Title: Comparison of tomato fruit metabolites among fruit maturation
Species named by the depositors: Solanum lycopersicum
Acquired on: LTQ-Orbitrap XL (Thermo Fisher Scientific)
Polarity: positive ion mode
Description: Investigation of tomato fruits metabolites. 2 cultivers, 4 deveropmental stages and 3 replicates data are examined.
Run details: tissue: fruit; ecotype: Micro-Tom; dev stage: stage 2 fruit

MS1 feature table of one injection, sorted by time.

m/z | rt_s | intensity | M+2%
744.909 | 1342 | 5.8e4 | -
578.405 | 1344 | 3.0e5 | -
695.292 | 1346 | 4.4e4 | -
594.400 | 1347 | 3.1e5 | 6
902.511 | 1347 | 2.6e5 | 13
534.291 | 1347 | 1.9e5 | -
1050.548 | 1347 | 1.7e5 | 18
416.352 | 1347 | 1.0e5 | -
273.076 | 1347 | 8.6e4 | -
460.272 | 1347 | 8.3e4 | -
427.378 | 1347 | 4.3e4 | -
576.389 | 1349 | 2.8e5 | -
525.286 | 1349 | 1.6e5 | -
1032.538 | 1349 | 5.3e4 | -
421.134 | 1351 | 6.4e4 | -
771.841 | 1351 | 4.4e4 | -
590.264 | 1351 | 4.2e4 | -
295.091 | 1351 | 3.9e4 | -
392.727 | 1353 | 3.7e5 | -
326.706 | 1353 | 3.0e5 | -
247.133 | 1353 | 2.4e5 | -
576.762 | 1353 | 1.9e5 | -
563.810 | 1353 | 1.1e5 | -
474.182 | 1353 | 6.2e4 | -
566.759 | 1353 | 6.2e4 | -
282.170 | 1353 | 5.9e4 | -
1117.068 | 1353 | 5.9e4 | -
327.458 | 1353 | 5.3e4 | -
327.465 | 1353 | 5.2e4 | -
430.331 | 1353 | 4.5e4 | -
593.388 | 1353 | 4.4e4 | -
581.236 | 1354 | 1.7e5 | -
1109.056 | 1354 | 1.5e5 | -
576.301 | 1354 | 1.4e5 | -
1108.593 | 1354 | 8.0e4 | -
653.382 | 1354 | 7.6e4 | -
388.162 | 1354 | 7.1e4 | -
271.081 | 1354 | 6.9e4 | -
140.824 | 1354 | 6.4e4 | -
377.512 | 1354 | 4.9e4 | -
739.372 | 1354 | 4.5e4 | -
828.474 | 1354 | 4.0e4 | -
480.743 | 1354 | 4.0e4 | -
619.208 | 1355 | 3.8e5 | -
259.081 | 1355 | 3.6e5 | -
241.071 | 1355 | 2.6e5 | -
581.739 | 1355 | 2.3e5 | -
115.039 | 1355 | 2.2e5 | -
784.448 | 1355 | 2.0e5 | -
596.757 | 1355 | 1.8e5 | -
653.425 | 1355 | 1.5e5 | -
976.511 | 1355 | 1.2e5 | -
745.047 | 1355 | 8.9e4 | -
199.185 | 1355 | 7.3e4 | -
578.312 | 1355 | 6.5e4 | -
189.734 | 1355 | 6.3e4 | -
189.746 | 1355 | 5.4e4 | -
189.743 | 1355 | 5.2e4 | -
223.060 | 1355 | 5.2e4 | -
189.751 | 1355 | 5.1e4 | -
189.758 | 1355 | 5.1e4 | -
189.726 | 1355 | 5.1e4 | -
588.768 | 1355 | 4.6e4 | -
189.722 | 1355 | 4.5e4 | -
163.352 | 1355 | 4.2e4 | -
189.714 | 1355 | 4.1e4 | -
189.762 | 1355 | 4.0e4 | -
189.718 | 1355 | 3.9e4 | -
1122.533 | 1356 | 3.3e5 | 19
565.771 | 1356 | 2.7e5 | -
504.332 | 1356 | 1.9e5 | -
652.433 | 1356 | 1.8e5 | -
265.143 | 1356 | 1.5e5 | -
382.838 | 1356 | 1.3e5 | -
123.396 | 1356 | 9.9e4 | -
289.092 | 1356 | 7.6e4 | -
589.762 | 1356 | 6.8e4 | -
563.323 | 1356 | 6.8e4 | -
133.050 | 1356 | 6.7e4 | -
355.160 | 1356 | 6.6e4 | -
408.736 | 1356 | 6.4e4 | -
652.478 | 1356 | 5.3e4 | -
828.438 | 1356 | 5.3e4 | -
652.489 | 1356 | 5.2e4 | -
652.324 | 1356 | 4.6e4 | -
189.738 | 1356 | 4.6e4 | -
189.730 | 1356 | 4.6e4 | -
248.136 | 1356 | 4.5e4 | -
189.754 | 1356 | 4.4e4 | -
277.139 | 1356 | 3.8e4 | -
573.758 | 1358 | 2.9e5 | -
651.328 | 1358 | 7.1e4 | -
592.372 | 1358 | 6.5e4 | -
577.309 | 1360 | 2.2e5 | -
898.480 | 1360 | 1.3e5 | -
414.337 | 1360 | 6.2e4 | -
459.264 | 1360 | 5.2e4 | -
636.323 | 1360 | 5.1e4 | -
100.055 | 1361 | 9.4e4 | -
284.128 | 1361 | 5.9e4 | -
